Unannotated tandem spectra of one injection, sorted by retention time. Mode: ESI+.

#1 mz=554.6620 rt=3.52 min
{"masses": [547.3329,481.2625,459.2766,415.2498,371.2274,327.2014,283.1741,239.1472,221.1390,195.1198,177.1122,175.0960,134.0885,133.0856,131.0693,89.0593,87.0429,80.0548], "heights": [53,58,87,66,52,76,55,114,123,56,483,94,58,999,58,918,175,50]}

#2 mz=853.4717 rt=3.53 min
{"masses": [853.4734,851.4891,850.9847,850.4595,842.9793,842.4812,808.0133,613.3378,569.3046,525.2791,481.2569,463.2478,437.2368,393.2061,177.1095,133.0848,89.0588,87.0456], "heights": [999,237,273,118,102,73,23,31,30,37,27,29,36,33,74,152,99,41]}

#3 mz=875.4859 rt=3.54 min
{"masses": [875.4877,873.5080,873.0004,872.4806,865.4904,864.9917,864.5097,569.3185,525.2894,481.2629,437.2360,393.2115,349.1858,305.1562,177.1113,134.0930,133.0851,89.0608], "heights": [999,337,278,193,39,91,54,39,40,30,56,24,21,20,54,21,89,63]}

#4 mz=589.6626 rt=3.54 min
{"masses": [584.3276,525.2913,481.2612,470.2654,349.1859,345.1816,344.1737,343.1655,300.1830,285.1593,272.1503,271.1461,225.1365,211.1224,177.1112,166.0865,133.0847,89.0588], "heights": [60,70,65,292,60,999,398,242,64,251,67,115,72,66,95,136,140,167]}

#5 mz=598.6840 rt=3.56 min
{"masses": [596.3523,595.3493,472.2711,471.2681,470.2657,347.1871,346.1845,345.1811,344.1726,285.1596,272.1517,213.1379,180.1014,178.0864,166.0859,133.0858,89.0597], "heights": [733,999,60,289,559,30,195,699,39,99,32,33,37,30,102,41,39]}

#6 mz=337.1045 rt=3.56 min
{"masses": [337.1043,335.1815,326.6611,326.1593,319.2249,317.1353,292.1394,290.1129,264.8818,264.1676,225.1147,205.0506,152.9909,149.0585,126.0908,116.0906,113.0604,83.0844], "heights": [999,27,19,61,8,8,7,8,8,8,7,7,8,7,15,7,7,9]}

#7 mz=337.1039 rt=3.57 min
{"masses": [337.1036,335.1785,328.1597,326.6648,326.1550,325.1434,322.1828,320.1967,317.0051,273.0455,265.0768,231.1379,229.0542,214.1460,161.0599,135.0781,126.0915,109.1023], "heights": [999,29,8,54,62,14,8,11,8,8,7,7,9,7,7,8,10,9]}

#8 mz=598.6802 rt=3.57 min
{"masses": [596.3517,595.3494,472.2695,471.2682,470.2656,346.1837,345.1809,344.1737,285.1598,272.1507,271.1426,180.1027,178.0869,177.1129,166.0859,133.0851,126.0906,89.0596], "heights": [755,999,57,302,629,221,706,38,123,43,33,46,34,57,110,108,39,118]}

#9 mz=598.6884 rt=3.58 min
{"masses": [596.3524,595.3497,471.2679,470.2651,346.1844,345.1810,285.1605,180.1027,177.1118,166.0858,133.0852,89.0595], "heights": [713,999,207,371,135,448,57,39,61,86,138,130]}

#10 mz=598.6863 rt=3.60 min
{"masses": [596.3528,595.3491,472.2739,471.2688,470.2657,347.1907,346.1851,345.1810,286.1630,285.1602,212.1294,180.1013,177.1116,166.0860,133.0851,126.0899,89.0589,87.0434], "heights": [773,999,60,300,584,30,224,692,31,96,31,37,90,119,133,36,132,31]}

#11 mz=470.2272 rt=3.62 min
{"masses": [470.2293,468.3069,468.1830,467.2745,437.1453,346.1487,345.1443,327.1399,317.1523,285.1239,284.1334,266.1203,261.1116,247.0868,213.1010,177.1092,126.0926,89.0589], "heights": [450,123,36,60,39,153,999,37,53,40,35,44,35,35,55,56,50,98]}

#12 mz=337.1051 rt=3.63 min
{"masses": [337.1047,335.1831,335.1385,324.1348,301.1800,299.1688,287.1457,277.1091,273.1207,271.1528,249.0371,236.1699,209.0218,208.0945,188.8781,187.0414,181.1301,164.0699], "heights": [999,182,11,14,8,10,7,11,8,9,10,9,8,9,7,8,8,17]}

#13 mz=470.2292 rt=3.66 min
{"masses": [470.2281,467.2317,451.2122,347.1616,346.1458,345.1443,317.1488,285.1222,180.1015], "heights": [357,34,45,32,218,999,37,34,36]}

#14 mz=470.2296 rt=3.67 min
{"masses": [470.2289,468.3095,467.2666,449.2556,444.1992,347.1460,346.1441,345.1441,317.1545,299.1700,285.1252,199.1201,179.0986,148.0373,138.0583], "heights": [285,70,34,42,30,35,188,999,53,33,37,41,31,31,38]}

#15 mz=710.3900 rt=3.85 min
{"masses": [710.3849,708.4221,708.3713,707.3853,622.2585,586.3157,585.3136,488.1140,460.2195,459.2218,458.2124,386.1846,366.1389,365.1381,293.1247,229.0897,164.0708,133.0867], "heights": [999,171,81,137,88,78,235,76,208,93,152,85,125,507,163,85,78,93]}

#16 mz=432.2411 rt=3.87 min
{"masses": [432.2399,430.2955,430.2304,430.2025,414.3364,414.2308,311.2324,309.1599,300.1324,299.1313,275.1082,227.1087,213.1427,160.0717,155.1160,146.0256,139.1086,95.0873], "heights": [999,144,155,170,457,267,105,111,141,126,108,149,176,138,105,126,152,141]}

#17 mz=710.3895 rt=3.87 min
{"masses": [710.3917,708.4113,708.3521,586.3121,585.3090,461.2238,460.2287,458.2702,366.1343,365.1343,327.1714,293.1257,285.1588,256.0563,247.1241,193.1237,180.1025,152.0742], "heights": [999,260,209,291,333,217,152,147,251,260,138,189,121,166,147,135,195,152]}

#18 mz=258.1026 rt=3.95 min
{"masses": [258.1018,255.0531,240.1309,216.0233,215.0234,209.0681,206.0882,197.0794,197.0128,179.0029,164.0783,163.0772,161.9985,160.9918,118.0950,117.0929,106.0342,105.0343], "heights": [999,62,85,58,507,52,121,157,421,265,102,250,50,107,67,40,94,240]}

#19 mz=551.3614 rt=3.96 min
{"masses": [551.3602,549.3438,515.1989,427.2797,426.2736,425.2668,424.2564,333.0627,331.0623,313.0960,302.1945,301.1893,300.1822,299.1757,295.0862,285.1627,271.1425,215.0220], "heights": [790,999,90,162,432,199,119,67,144,87,98,552,978,650,89,80,58,87]}

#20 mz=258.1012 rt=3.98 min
{"masses": [258.1022,255.0508,240.1274,239.1311,216.0278,215.0233,209.0681,206.0880,197.0821,197.0120,179.0018,173.0478,164.0772,163.0747,160.9892,117.0901,106.0374,105.0333], "heights": [999,44,36,36,43,403,73,111,218,334,164,35,147,172,67,59,61,238]}

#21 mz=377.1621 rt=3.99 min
{"masses": [313.0929,295.0844,277.0761,259.1031,258.1016,215.0227,197.0832,197.0112,191.0595,179.0026,160.9912], "heights": [43,76,33,52,999,84,71,77,33,31,63]}

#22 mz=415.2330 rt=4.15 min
{"masses": [415.2294,413.3075,399.3347,397.2185,395.2912,261.1095,252.2105,242.2134,227.1277,217.1085,216.0995,211.1354,189.1166,151.1135,149.0591,135.0798,125.0932,117.0692], "heights": [999,282,110,174,101,174,101,101,204,123,118,118,115,98,108,187,140,133]}

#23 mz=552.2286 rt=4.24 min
{"masses": [549.3206,547.2139,531.2203,530.2152,529.2121,512.1946,511.1949,493.1986,449.2518,432.2436,431.2454,414.2413,413.2346,396.2299,395.2245,261.1075,195.1412,177.1101], "heights": [95,117,146,284,999,111,306,185,171,154,263,197,836,101,533,97,81,79]}

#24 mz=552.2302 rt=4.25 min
{"masses": [550.3186,549.3544,547.2202,531.2142,530.2163,529.2123,526.9943,512.2066,511.2016,493.2018,449.2623,431.2465,414.2385,413.2343,395.2249,337.1097,261.1081,136.9294], "heights": [87,155,166,89,262,999,133,123,314,99,166,173,200,437,147,118,129,87]}

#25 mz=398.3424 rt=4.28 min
{"masses": [398.3425,396.3283,396.2993,392.7324,382.2087,379.2949,357.2769,287.1932,281.0874,267.0725,227.0338,199.1727,157.0854,147.0514,137.1289,127.1117,83.0865,83.0693], "heights": [999,13,10,8,8,17,13,8,8,9,13,8,8,9,12,9,13,8]}

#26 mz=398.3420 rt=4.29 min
{"masses": [398.3408,396.8245,396.3160,396.2130,381.3112,380.1757,379.2405,365.2415,347.2295,310.1882,270.1682,266.2134,224.1022,214.9892,211.9796,173.0916,167.1345,111.0818], "heights": [999,10,19,19,13,16,12,11,10,10,10,9,9,12,10,9,11,13]}

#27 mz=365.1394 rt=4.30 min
{"masses": [365.1356,363.2140,363.1667,359.2483,347.2236,329.2573,312.1648,311.1694,243.0981,229.0704,201.1026,195.1035,183.1219,135.0877,133.1027,123.0776,105.0289,79.0528], "heights": [999,32,21,34,28,19,19,32,33,22,17,18,22,20,19,18,17,21]}

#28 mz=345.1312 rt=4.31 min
{"masses": [325.2018,310.2378,309.1792,255.0612,215.0276,211.1361,195.1743,189.1097,179.0698,175.1142,164.0783,163.0744,149.0984,149.0587,146.0990,135.0379,129.8940,105.0347], "heights": [74,85,65,59,59,196,68,81,108,72,110,999,115,144,61,74,59,457]}

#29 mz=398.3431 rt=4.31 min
{"masses": [398.3416,381.1927,380.2947,379.2890,379.1903,361.1589,301.2081,279.1554,247.0822,240.1529,232.0264,209.1566,207.1396,205.1043,182.0517,147.0438,125.0326,99.0484], "heights": [999,15,20,40,15,18,15,16,14,14,16,16,14,15,16,17,14,16]}

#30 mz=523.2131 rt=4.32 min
{"masses": [523.2209,521.3253,521.2689,521.2323,507.5035,507.3383,503.3265,498.5046,488.3499,465.1895,463.1954,321.1715,261.1127,201.1259,189.1271,157.0980,149.0676,107.1014], "heights": [999,319,181,144,156,144,147,162,128,131,390,122,144,181,150,150,134,150]}

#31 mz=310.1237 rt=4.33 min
{"masses": [310.1216,291.1918,280.0885,279.0769,275.2011,254.0625,223.0166,205.1224,197.9990,184.9662,168.9506,167.9577,166.9551,121.0966,118.0323,116.0162,100.0212,82.9870], "heights": [315,36,32,68,42,179,221,40,78,109,31,64,999,30,384,340,468,40]}

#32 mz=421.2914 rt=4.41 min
{"masses": [421.2900,419.2741,419.2378,419.2027,403.2694,361.2372,349.3167,333.1373,294.1829,293.1885,285.1950,251.1349,219.0799,180.0999,168.1033,149.0560,131.0638,130.0658], "heights": [999,335,189,166,179,137,137,160,215,290,150,137,156,254,296,202,140,403]}

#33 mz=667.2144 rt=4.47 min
{"masses": [355.1067,354.1033,353.0999,339.1197,338.1078,337.1037], "heights": [34,156,999,38,95,541]}

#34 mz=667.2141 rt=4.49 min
{"masses": [664.3953,354.1040,353.2305,353.1009,351.1841,338.1031,337.1063,335.2249,288.1492,227.1517,137.0589,83.0502], "heights": [37,178,41,999,49,68,538,36,35,30,30,47]}

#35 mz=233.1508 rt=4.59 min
{"masses": [233.1497,222.1177,222.0486,218.0836,215.0188,209.0721,187.1138,182.0634,178.9974,172.9522,161.0621,149.0546,137.0942,137.0117,130.0425,123.0799,112.9910,105.0376], "heights": [999,84,62,103,57,81,128,54,65,60,65,81,57,87,65,81,65,263]}

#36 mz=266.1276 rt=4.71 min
{"masses": [247.0475,238.0926,237.0698,227.0190,221.0739,219.0570,210.0559,208.9965,207.0518,191.0395,182.0320,163.0846,163.0068,155.0088,154.0011,149.0179,121.0983,89.0226], "heights": [440,573,999,314,272,803,342,377,314,573,391,349,636,238,419,461,245,992]}

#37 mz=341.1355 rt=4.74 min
{"masses": [341.1381,339.2162,339.1020,321.2525,283.0902,283.0110,265.1407,230.8302,227.1469,163.0744,149.1384,147.0801,135.1173,125.0914,121.0283,107.0495,105.0336,98.0997], "heights": [999,52,91,52,37,44,41,39,54,954,39,36,67,40,37,36,126,40]}

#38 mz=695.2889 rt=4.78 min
{"masses": [695.2928,693.3124,637.2849,636.2488,635.2662,455.1971,413.2632,403.2632,402.2436,365.1375,346.1783,341.1541,337.1035,335.1638,320.1131,253.1620,207.1390,131.0839], "heights": [999,186,98,88,186,96,119,92,84,162,78,90,172,80,102,151,104,96]}

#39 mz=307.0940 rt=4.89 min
{"masses": [307.0960,288.9683,269.0298,261.0747,251.0924,235.1336,230.0972,192.1215,184.0722,155.0429,153.1264,153.0033,143.0835,135.0774,133.0976,111.0465,100.0828,81.0703], "heights": [999,71,53,53,57,61,63,86,65,67,63,59,59,106,55,65,63,76]}

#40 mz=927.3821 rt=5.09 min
{"masses": [927.3876,924.0183,923.0200,868.3578,867.3593,807.3382,748.3151,747.3110,677.9733,628.2781,627.2662,454.9503,425.2249,365.2136,321.9188,305.1906,250.9164,169.1036], "heights": [999,110,348,81,146,50,43,59,39,39,61,36,52,104,42,42,38,46]}

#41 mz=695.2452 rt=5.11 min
{"masses": [693.3859,693.3362,692.3789,422.1635,383.1343,382.1354,381.1310,381.0792,379.1279,356.1087,338.1093,337.1025,335.2206,299.2552,217.1542,199.1258], "heights": [37,58,52,31,88,268,999,37,40,31,48,240,54,35,31,37]}

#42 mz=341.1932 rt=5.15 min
{"masses": [341.1935,339.1087,338.1095,323.0667,313.1573,292.1588,292.0693,285.1318,269.1335,259.2054,241.0645,231.0978,224.1391,176.1515,163.0745,135.1117,113.0977,105.0316], "heights": [999,187,49,49,64,62,54,69,71,60,49,56,56,49,986,49,49,165]}

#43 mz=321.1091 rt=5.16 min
{"masses": [321.1065,319.3148,319.2176,319.1847,314.8762,305.2143,295.0732,290.1412,284.1866,273.1605,266.0749,261.0944,196.1051,179.0032,167.0954,165.0740,145.0876,111.1182], "heights": [999,176,82,97,89,92,76,76,110,79,95,95,137,76,82,76,97,95]}

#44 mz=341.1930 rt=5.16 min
{"masses": [341.1937,339.2469,339.1690,339.1124,334.1682,290.0841,288.1517,286.1337,285.1324,277.2119,269.1319,245.0700,209.0277,186.2298,164.0765,163.0768,140.8915,105.0337], "heights": [999,41,41,155,34,38,33,64,41,30,36,43,31,32,57,439,39,74]}

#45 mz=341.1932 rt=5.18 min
{"masses": [341.1934,339.2336,339.1129,321.2379,310.2043,306.2802,285.1305,256.9629,239.7522,163.0748,149.0602,149.0085,143.9050,135.0491,133.0281,127.0727,111.1203,105.0296], "heights": [999,81,170,60,56,70,72,54,77,780,70,79,56,53,51,53,54,212]}

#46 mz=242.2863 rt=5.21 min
{"masses": [242.2842,231.1306,228.0774,223.0976,219.0559,217.0597,195.1354,195.0535,180.9746,179.0191,178.9545,158.0364,145.1041,144.9987,133.1009,125.0934,86.1044,83.0116], "heights": [999,33,67,60,33,62,36,49,58,38,40,65,81,34,47,63,62,67]}

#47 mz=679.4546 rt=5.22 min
{"masses": [679.4626,677.4348,677.3770,415.2778,392.0929,367.1434,366.1385,366.0794,365.1903,365.1367,339.1128,338.1084,337.1062,335.2233,333.2027,289.2479,233.1568,124.0452], "heights": [999,39,39,27,25,36,151,34,37,783,38,72,591,42,27,27,28,26]}

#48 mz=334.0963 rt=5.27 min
{"masses": [334.0968,150.0629,149.0596,105.0329], "heights": [136,138,999,97]}

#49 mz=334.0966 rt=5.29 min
{"masses": [334.0970,150.0629,149.0596,105.0334], "heights": [198,141,999,108]}

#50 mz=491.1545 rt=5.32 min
{"masses": [475.1053,371.0801,335.0994,334.0966,215.0225,197.0117,179.0015,149.0594,105.0332], "heights": [78,35,86,999,40,56,35,164,89]}

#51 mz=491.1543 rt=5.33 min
{"masses": [475.1057,371.0796,335.0983,334.0963,215.0217,197.0120,179.0016,149.0596,105.0334], "heights": [82,34,89,999,54,46,37,190,92]}

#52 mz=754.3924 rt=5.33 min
{"masses": [443.1702,442.2857,442.2105,441.2776,441.2108,440.2773,440.1871,422.2648,338.1077,337.1019,300.2631,299.2578,268.2648,149.0599], "heights": [31,55,99,263,444,999,35,92,55,154,116,754,88,127]}

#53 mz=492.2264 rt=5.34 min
{"masses": [475.1062,371.0801,336.0935,335.0999,334.0966,215.0227,197.0112,179.0019,149.0594,105.0329], "heights": [97,47,30,84,999,55,75,40,216,95]}

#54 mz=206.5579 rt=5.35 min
{"masses": [204.0503,197.0088,196.1247,195.0489,179.0009,173.1187,166.1189,165.1174,161.1035,150.9833,150.9596,149.0939,148.0879,125.0714,118.9746,106.0382,105.0333,87.0425], "heights": [167,341,57,112,150,62,55,73,57,128,44,77,125,57,77,246,999,51]}

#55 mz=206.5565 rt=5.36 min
{"masses": [204.0518,197.0157,195.0501,180.0049,179.0045,165.1160,162.9861,160.0928,150.9851,121.0275,106.0338,105.0330,95.0480], "heights": [216,293,248,30,234,212,37,49,116,30,37,999,30]}

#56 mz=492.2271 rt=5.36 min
{"masses": [475.1042,389.0910,335.1001,334.0962,215.0224,197.0104,179.0028,160.9909,149.0595,105.0332], "heights": [82,50,122,999,69,51,38,34,172,75]}

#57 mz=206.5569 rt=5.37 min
{"masses": [199.1274,197.0143,195.0403,189.0975,188.1120,186.0491,178.9966,166.0910,165.1098,160.9922,153.9809,151.9874,150.9456,106.0358,105.0332,97.0673,81.0692,77.0385], "heights": [46,250,188,58,46,68,105,85,130,58,48,101,60,48,999,52,56,48]}

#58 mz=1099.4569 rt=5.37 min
{"masses": [1099.4583,1040.4462,1039.4395,979.4153,919.4098,860.3871,859.3661,799.3408,679.3025,658.3401,619.2875,477.2555,469.0474,451.0297,357.2222,299.1692,221.1377,193.1047], "heights": [999,62,83,124,39,37,64,27,35,31,50,45,34,28,31,25,35,28]}

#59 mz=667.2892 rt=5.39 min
{"masses": [665.3600,514.7831,391.2332,373.2299,371.2016,355.2168,355.0766,353.0792,338.1055,337.1040,334.0980,149.0606], "heights": [51,32,52,123,31,32,33,179,208,999,36,37]}

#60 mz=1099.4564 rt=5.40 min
{"masses": [1099.4612,1041.4519,1040.4484,1039.4357,980.4271,979.4172,920.3970,919.4163,919.3769,859.3696,800.3546,799.3499,739.3389,679.2913,477.2675,357.2353,178.0776,149.0602], "heights": [999,29,62,149,30,94,62,47,37,69,46,68,112,30,39,35,28,30]}

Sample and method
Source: Homo sapiens
Instrument: maXis
Run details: material: feces
Data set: Danone fermentation study
